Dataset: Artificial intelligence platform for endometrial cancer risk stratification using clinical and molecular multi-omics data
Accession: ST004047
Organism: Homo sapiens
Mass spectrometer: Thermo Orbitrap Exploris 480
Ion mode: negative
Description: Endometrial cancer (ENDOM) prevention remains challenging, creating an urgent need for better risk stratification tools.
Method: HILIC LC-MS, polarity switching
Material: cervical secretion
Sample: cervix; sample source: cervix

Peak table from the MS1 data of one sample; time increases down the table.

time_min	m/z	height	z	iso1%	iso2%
0.57	363.254	4.4e5	-	-	-
0.58	449.132	2.2e6	-	-	-
0.58	151.040	1.8e6	-	-	-
0.58	138.020	1.5e6	-	-	-
0.58	92.025	1.5e6	-	-	-
0.58	351.164	1.4e6	-	-	-
0.58	239.053	1.3e6	-	-	-
0.58	93.035	1.1e6	-	-	-
0.58	253.217	1.0e6	-	-	-
0.58	348.222	9.0e5	-	-	-
0.58	670.501	8.0e5	-	-	-
0.58	668.486	7.2e5	-	-	-
0.58	793.643	5.1e5	-	-	-
0.58	354.265	4.8e5	-	-	-
0.58	178.844	2.2e5	-	-	-
0.60	232.059	2.0e6	-	-	-
0.60	144.955	1.7e6	-	-	-
0.60	226.029	1.3e6	-	-	-
0.60	278.249	1.1e6	-	-	-
0.60	685.483	9.1e5	-	-	-
0.60	455.353	8.6e5	-	-	-
0.60	223.073	7.5e5	-	-	-
0.60	335.226	7.4e5	-	-	-
0.60	297.137	4.6e5	-	-	-
0.60	589.463	3.8e5	-	-	-
0.61	525.250	2.2e6	-	-	-
0.61	211.134	2.1e6	-	-	-
0.61	415.216	1.9e6	-	-	-
0.61	372.276	1.5e6	-	-	-
0.61	226.181	1.5e6	-	-	-
0.61	337.133	1.2e6	-	-	-
0.61	155.071	3.7e5	-	-	-
0.62	455.138	2.2e6	-	-	-
0.62	686.497	1.9e6	-	-	-
0.62	370.260	1.3e6	-	-	-
0.62	391.358	1.2e6	-	-	-
0.62	214.029	1.2e6	-	-	-
0.62	395.390	1.0e6	-	-	-
0.62	381.374	1.0e6	-	-	-
0.62	248.973	7.4e5	-	-	-
